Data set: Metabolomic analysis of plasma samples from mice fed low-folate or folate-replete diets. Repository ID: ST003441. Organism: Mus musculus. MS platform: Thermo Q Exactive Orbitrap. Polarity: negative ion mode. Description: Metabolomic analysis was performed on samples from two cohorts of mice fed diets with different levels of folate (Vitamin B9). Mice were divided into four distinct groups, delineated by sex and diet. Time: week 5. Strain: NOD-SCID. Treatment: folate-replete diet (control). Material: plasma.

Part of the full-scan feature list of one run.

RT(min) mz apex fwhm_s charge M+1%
2.21 257.176 1.1e6 5 - -
2.21 309.102 9.2e5 5 - -
2.21 407.281 5.8e5 6 1 24
2.21 255.161 4.8e5 5 - -
2.21 214.145 4.6e5 5 - -
2.21 241.145 4.3e5 6 - -
2.21 321.139 3.5e5 6 - -
2.21 417.214 3.2e5 5 - -
2.27 206.083 8.7e5 18 1 15
2.31 172.992 9.4e5 4 - -
2.35 166.055 2.7e6 27 - -
2.40 222.027 8.5e5 27 - -
2.44 172.992 1.1e7 13 1 7
2.48 149.001 4.1e5 14 - -
2.50 166.055 2.9e6 7 - -
2.56 166.055 2.7e6 12 - -
2.58 131.072 3.7e5 25 1 10
2.66 192.067 1.5e6 31 1 11
2.66 249.023 4.4e5 13 1 13
2.72 156.031 3.6e5 32 1 8
2.78 202.073 7.4e5 32 1 9
2.80 94.981 3.7e6 14 - -
2.82 115.040 1.6e6 18 1 6
2.88 101.061 6.2e5 27 - -
3.00 121.030 2.3e6 6 - -
3.00 178.051 6.6e5 18 1 8
3.00 190.055 4.8e5 22 - -
3.06 217.018 4.3e5 12 1 9
3.08 121.030 2.7e6 11 1 7
3.10 166.055 3.1e6 25 - -
3.12 245.094 4.1e5 19 1 14
3.18 203.998 5.9e5 11 1 7
3.22 117.056 1.3e6 17 1 6
3.36 166.055 3.1e6 23 - -
3.44 202.052 1.5e6 17 1 11
3.44 124.992 1.0e6 12 1 2
3.54 183.067 4.0e5 14 1 10
3.62 139.007 3.8e5 115 - -
3.64 87.045 5.1e5 31 - -
3.76 166.055 3.2e6 16 - -
3.80 172.958 6.7e5 96 - -
3.90 279.996 1.6e6 14 1 8
4.02 204.067 1.3e6 17 1 12
4.02 89.025 4.0e5 11 - -
4.04 94.981 4.1e6 5 - -
4.06 212.003 2.7e7 15 1 9
4.06 166.055 3.2e6 17 - -
4.10 179.035 9.9e5 20 1 10
4.14 94.981 4.0e6 38 - -
4.16 115.040 3.4e5 29 1 7
4.18 103.040 2.0e6 7 - -
4.26 103.040 2.3e6 12 1 4
4.28 146.909 6.2e5 14 - -
4.30 87.009 1.8e6 5 - -
4.32 172.958 6.8e5 55 - -
4.32 143.108 4.8e5 109 - -
4.38 166.055 3.2e6 17 - -
4.38 214.019 6.4e5 14 1 9
4.40 87.009 3.8e6 5 1 3
4.44 87.009 3.8e6 12 1 3
4.56 128.036 1.9e6 13 - -
4.60 174.078 3.8e5 24 1 10
4.60 348.043 3.8e5 25 1 12
4.62 94.981 4.0e6 35 - -
4.62 166.055 3.3e6 17 - -
4.68 218.104 8.0e5 28 1 10
4.68 112.052 3.8e5 16 1 5
4.70 115.071 4.3e5 16 1 4
4.76 164.072 1.1e6 5 - -
4.80 174.099 6.9e5 5 - -
4.97 82.954 8.2e5 13 - -
4.99 181.051 1.1e6 6 - -
4.99 327.025 3.5e5 12 1 10
5.01 164.072 7.6e6 18 1 10
5.01 174.099 3.5e6 20 - -
5.01 111.020 6.3e5 20 - -
5.01 243.063 3.7e5 19 1 10
5.01 147.046 3.6e5 20 1 13
5.07 166.018 1.7e6 20 1 4
5.07 338.038 4.8e5 29 1 13
5.09 181.051 1.6e6 10 1 9
5.19 196.029 7.6e5 19 1 6
5.21 94.981 4.1e6 17 - -
5.29 91.040 3.2e5 14 - -
5.33 103.040 5.3e5 20 1 5
5.41 172.958 1.0e6 22 - -
5.47 89.025 2.8e6 5 - -
5.51 131.091 3.5e5 6 - -
5.55 89.025 4.7e7 5 - -
5.59 130.088 1.2e7 7 - -
5.59 94.981 4.2e6 39 - -
5.61 336.899 3.5e5 33 - -
5.63 826.074 7.0e5 78 3 74
5.67 89.045 4.6e5 6 - -
5.69 166.055 4.0e6 89 - -
5.69 137.105 2.7e6 12 - -
5.69 826.742 3.5e5 67 - -
5.71 130.088 1.6e7 14 1 6
5.71 269.980 1.3e6 16 - -
5.71 348.954 6.4e5 19 1 23
5.71 271.975 5.7e5 17 - -
5.71 272.973 4.3e5 15 - -
5.73 89.025 2.3e8 7 1 4
5.73 270.976 4.9e6 19 - -
5.74 288.987 1.9e6 16 - -
5.74 115.021 1.1e6 16 - -
5.74 192.999 6.8e5 19 - -
5.74 825.740 6.2e5 77 - -
5.74 287.990 4.4e5 17 - -
5.76 187.042 6.9e7 16 1 7
5.76 186.046 1.8e7 16 1 2
5.76 87.009 7.2e5 19 - -
5.76 366.964 4.8e5 17 - -
5.78 89.025 2.5e8 9 1 3
5.82 89.003 7.4e5 8 - -
5.82 187.048 5.2e5 19 - -
5.84 221.013 5.5e6 6 - -
5.84 298.990 8.9e5 5 - -
5.86 89.047 7.0e5 9 - -
5.90 103.040 7.0e5 16 - -
5.90 89.048 3.5e5 9 - -
6.08 89.025 1.5e7 5 - -
6.08 94.981 3.7e6 5 - -
6.12 89.025 1.7e7 13 - -
6.15 137.105 2.2e6 17 - -
6.15 135.032 6.7e5 18 1 7
6.17 267.074 3.6e6 18 1 11
6.21 172.958 1.1e6 35 - -
6.21 123.902 4.4e5 17 - -
6.25 89.025 6.3e6 15 - -
6.27 196.073 4.5e5 15 1 9
6.29 322.010 4.9e5 26 - -
6.33 132.868 4.8e5 135 - -
6.35 148.044 2.7e6 15 1 12
6.35 155.010 1.1e6 14 1 6
6.35 111.020 9.3e5 14 1 4
6.37 128.036 7.2e6 15 1 5
6.39 94.981 3.8e6 7 - -
6.39 414.172 5.3e5 19 1 24
6.41 203.083 1.5e7 18 1 12
6.41 154.058 9.5e5 18 - -
6.41 429.156 7.6e5 14 1 25
6.41 139.052 3.9e5 15 1 7
6.43 302.001 7.7e5 17 - -
6.43 116.051 4.4e5 17 - -
6.45 377.049 1.6e6 19 1 17
6.45 225.065 9.5e5 22 1 12
6.51 89.025 3.5e6 42 - -
6.61 232.925 4.4e5 36 - -
6.63 172.958 1.5e6 12 - -
6.63 170.997 6.1e5 145 - -
6.63 163.062 5.9e5 4 - -
6.63 139.007 5.6e5 134 - -
6.67 187.073 6.3e5 13 1 8
6.67 123.902 4.5e5 38 - -
6.69 166.055 3.5e6 21 - -
6.71 119.035 9.3e5 5 - -
6.73 94.981 4.0e6 14 - -
6.73 146.046 4.1e5 6 - -
6.79 119.035 1.8e6 5 - -
6.79 146.046 4.9e5 9 - -
6.81 124.992 1.1e7 13 1 2
6.83 163.062 1.3e7 13 1 6
6.83 327.131 1.1e6 12 1 12
6.83 223.009 3.8e5 14 - -
6.84 223.029 6.8e5 18 1 7
6.86 137.036 1.4e6 14 1 6
6.86 185.044 3.9e5 15 - -
6.88 189.041 1.2e6 13 1 8
6.94 243.063 2.3e6 15 1 10
7.00 166.055 3.6e6 30 - -
7.00 155.047 4.1e5 13 1 6
7.14 259.130 1.0e6 18 1 12
7.16 293.115 3.4e5 15 1 16
7.20 116.072 9.9e6 13 1 6
7.22 122.086 7.1e5 14 - -
7.22 868.697 3.3e5 40 - -
7.24 76.970 5.3e5 180 - -
7.26 166.055 3.6e6 7 - -
7.26 91.022 5.5e5 86 - -
7.26 129.020 3.9e5 78 1 6
7.26 868.840 3.6e5 32 - -
7.32 152.996 8.1e5 5 - -
7.36 282.085 5.6e5 15 1 10
7.42 152.996 1.3e6 10 1 4
7.48 114.056 3.5e6 13 1 5
7.50 120.070 6.9e5 13 - -
7.52 187.098 4.4e5 17 1 11
7.66 94.981 4.3e6 34 - -
7.66 287.126 4.6e5 14 1 15
7.68 179.057 3.9e5 18 1 22
7.70 180.067 9.3e6 14 1 10
7.70 190.094 2.7e6 14 - -
7.70 354.033 1.8e6 15 1 13
7.70 383.124 9.2e5 12 1 22
7.70 202.049 8.3e5 17 1 9
7.70 364.060 5.0e5 14 1 11
7.72 123.902 6.1e5 83 - -
7.72 393.151 5.4e5 13 1 13
7.74 391.155 4.9e5 15 1 19
7.74 105.020 4.6e5 13 - -
7.78 149.046 4.9e5 14 1 7
7.80 212.024 3.5e5 13 - -
7.87 94.981 4.3e6 15 - -
7.87 166.055 3.1e6 15 - -
7.87 219.052 4.5e5 11 1 10
7.93 94.981 4.2e6 6 - -
7.93 172.958 2.0e6 90 - -
7.97 166.055 3.1e6 19 - -
7.99 154.948 1.1e6 90 - -
8.01 277.087 6.1e5 11 1 10
8.07 361.008 5.8e5 14 1 11
8.13 167.021 5.6e5 7 - -
8.15 173.094 4.7e5 13 1 6
8.17 135.030 4.8e6 8 1 5
8.21 164.039 7.2e5 11 - -
8.31 167.022 2.3e7 12 1 6
8.31 335.051 7.4e6 9 1 10
8.31 189.004 5.4e5 11 1 5
8.31 91.022 4.9e5 7 - -
8.31 168.019 3.4e5 12 - -
8.33 166.055 2.9e6 21 - -
8.33 245.115 3.9e5 12 1 12
8.37 169.850 3.5e5 7 - -
8.39 270.947 6.9e5 11 1 6
8.39 239.004 3.9e5 16 - -
8.41 135.030 6.7e6 14 1 4
8.41 245.044 8.0e5 11 1 7
8.41 176.818 4.3e5 9 - -
8.41 180.813 3.4e5 9 - -
8.43 123.902 7.3e5 11 - -
8.43 178.816 6.8e5 12 - -
8.45 214.784 4.1e5 8 - -
8.45 216.781 3.6e5 8 - -
8.49 167.837 1.1e6 13 - -
8.49 80.917 8.2e5 14 - -
8.51 169.835 1.6e6 11 - -
8.51 171.832 7.6e5 12 - -
8.51 78.919 7.2e5 14 - -
8.51 254.883 5.7e5 13 - -
8.51 252.885 5.5e5 13 - -
8.53 134.866 3.9e6 7 - -
8.53 132.868 3.5e6 8 - -
8.53 226.997 3.4e6 20 1 7
8.53 170.834 1.5e6 8 - -
8.53 136.863 1.1e6 25 - -
8.53 346.163 4.6e5 25 1 17
8.53 142.999 4.0e5 20 - -
8.53 99.009 3.6e5 20 - -
8.55 173.010 4.0e5 20 1 9
8.57 157.037 1.6e6 14 1 5
8.57 92.928 9.8e5 6 - -
8.59 208.935 5.9e6 11 - -
8.59 312.909 1.2e6 8 1 27
8.59 209.935 6.0e5 11 1 10
8.60 210.932 2.3e6 11 - -
8.60 232.925 1.9e6 11 - -
8.60 286.913 1.9e6 11 - -
8.60 198.089 1.1e6 9 1 9
8.60 258.922 9.8e5 8 - -
8.60 330.920 9.8e5 8 1 29
8.60 288.910 8.3e5 11 - -
8.60 336.899 5.5e5 8 1 24
8.60 276.932 4.1e5 9 - -
8.62 92.928 1.2e6 6 - -
8.62 246.058 1.2e6 16 1 7
8.62 94.925 8.5e5 8 - -
8.62 165.041 5.6e5 13 1 5
8.62 128.892 4.8e5 8 1 11
8.62 98.967 4.1e5 8 - -
8.64 96.970 8.8e5 13 - -
8.64 196.065 4.5e5 15 1 8
8.66 319.007 2.0e6 9 1 16
8.66 318.011 5.5e5 9 - -
8.70 280.104 3.2e5 12 1 19
8.72 215.033 4.6e7 34 1 7
8.72 89.025 1.8e6 9 - -
8.72 113.025 6.5e5 6 - -
8.74 132.868 3.5e6 6 - -
8.76 170.834 1.7e6 16 - -
8.76 168.837 1.1e6 23 - -
8.76 172.831 9.2e5 23 1 5
8.76 118.051 6.5e5 3 - -
8.78 293.011 1.2e6 35 1 7
8.78 123.902 6.1e5 8 - -
8.78 197.808 4.5e5 23 - -
8.82 166.055 1.9e6 10 - -
8.82 71.014 4.4e5 8 - -
8.84 113.025 1.1e6 7 - -
8.88 118.051 4.7e6 12 1 4
8.88 298.115 1.7e6 12 1 12
8.88 123.062 6.6e5 10 - -
8.92 197.023 4.2e5 12 - -
8.93 171.007 1.6e6 12 1 3
8.93 71.014 5.2e5 6 - -
8.93 256.096 5.1e5 13 1 11
8.93 242.081 4.8e5 15 1 11
8.95 154.063 1.5e7 17 1 7
8.95 163.074 5.7e6 19 - -
8.95 88.041 2.7e6 6 1 4
8.95 318.097 6.9e5 12 1 8
8.95 387.166 3.8e5 8 1 13
8.97 130.062 1.1e6 12 1 6
8.97 383.101 9.3e5 10 1 15
8.97 334.127 4.3e5 19 - -
8.99 195.052 6.4e6 10 1 7
8.99 310.126 7.1e5 12 1 10
8.99 283.114 4.5e5 9 - -
9.01 88.041 3.2e6 7 1 3
9.01 165.041 1.7e6 6 1 5
9.03 113.025 1.8e6 14 - -
9.03 123.902 9.4e5 22 - -
9.03 130.051 6.1e5 12 1 6
9.03 353.091 4.9e5 12 1 18
9.03 85.030 4.9e5 21 - -
9.05 310.115 3.4e5 12 1 9
9.07 166.055 2.0e6 17 - -
9.11 71.014 1.0e6 10 1 5
9.11 282.034 4.5e5 20 - -
9.13 94.981 4.7e6 66 - -
9.13 143.035 6.7e5 21 1 10
9.13 85.030 6.4e5 6 1 6
9.13 168.837 4.5e5 12 - -
9.15 367.107 2.9e7 21 1 14
9.15 366.110 7.2e6 21 - -
9.15 547.170 4.6e6 13 1 20
9.15 113.025 2.7e6 10 1 5
9.15 179.057 2.7e6 16 1 7
9.15 283.031 1.9e6 20 1 5
9.15 132.868 1.2e6 12 - -
9.15 101.025 1.1e6 24 1 4
9.15 546.173 1.0e6 13 - -
9.15 161.046 1.0e6 28 1 8
9.15 463.094 4.3e5 22 - -
9.17 89.025 3.2e6 12 1 4
9.17 445.084 1.1e6 20 1 18
9.17 71.014 1.1e6 7 1 5
9.17 359.121 7.5e5 12 1 13
9.17 119.035 6.0e5 16 - -
9.19 361.008 2.1e6 22 1 12
9.19 118.051 9.0e5 10 - -
9.19 87.009 4.7e5 34 - -
9.19 131.035 3.6e5 26 - -
9.19 302.137 3.4e5 13 1 15
9.21 360.012 5.6e5 20 - -
9.24 124.008 4.2e6 3 - -
9.24 127.052 4.1e6 6 - -
9.24 128.036 2.2e6 6 - -
9.24 167.044 1.1e6 14 1 5
9.24 307.115 5.3e5 9 1 11
9.24 239.065 3.9e5 8 1 9
9.26 325.126 4.7e6 9 1 11
9.26 123.902 8.9e5 7 - -
9.26 132.868 8.1e5 6 - -
9.26 125.900 3.8e5 19 - -
9.28 145.062 4.5e7 13 1 6
9.28 313.114 2.3e6 9 1 11
9.28 319.028 7.1e5 10 1 11
9.32 123.902 8.4e5 52 - -
9.32 335.096 4.2e5 22 1 11
9.34 292.059 1.6e6 9 1 6
9.36 304.072 3.3e5 19 1 12
9.40 175.025 1.9e6 15 1 7
9.40 174.017 5.2e5 19 1 12
9.42 124.008 5.0e7 18 1 2
9.42 79.957 3.8e5 12 - -
9.44 271.005 2.7e6 15 1 4
9.46 466.125 3.2e6 13 1 17
9.46 165.020 9.3e5 14 1 11
9.46 249.023 7.8e5 12 1 3
9.46 121.030 6.7e5 26 1 6
9.46 125.007 4.0e5 18 - -
9.48 341.110 1.3e6 13 1 12
9.48 172.958 8.7e5 22 - -
9.50 131.046 1.2e6 8 1 5
9.54 297.973 7.4e5 19 - -
9.54 154.948 7.4e5 7 - -
9.56 375.951 8.4e5 15 1 17
9.61 172.958 2.5e6 8 - -
9.65 188.057 1.4e6 12 1 8
9.65 161.046 9.8e5 12 1 8
9.67 166.055 1.7e6 36 - -
9.71 94.981 4.3e6 6 - -
9.71 154.948 1.4e6 24 - -
9.71 186.005 5.6e5 12 1 7
9.71 114.020 4.2e5 13 - -
9.73 172.958 2.8e6 17 - -
9.73 217.084 3.5e5 11 1 11
9.75 104.036 3.7e6 6 1 3
9.75 284.099 3.5e5 11 1 10
9.77 231.060 6.0e5 8 1 7
9.77 170.997 5.3e5 95 - -
9.79 278.001 1.0e6 9 - -
9.79 108.043 8.0e5 11 - -
9.81 286.061 2.9e6 11 1 9
9.81 166.018 5.8e5 11 1 7
9.83 214.049 7.5e5 12 1 6
9.85 139.007 3.7e5 94 - -
9.91 146.046 9.9e6 11 1 6
9.91 152.060 6.5e6 11 - -
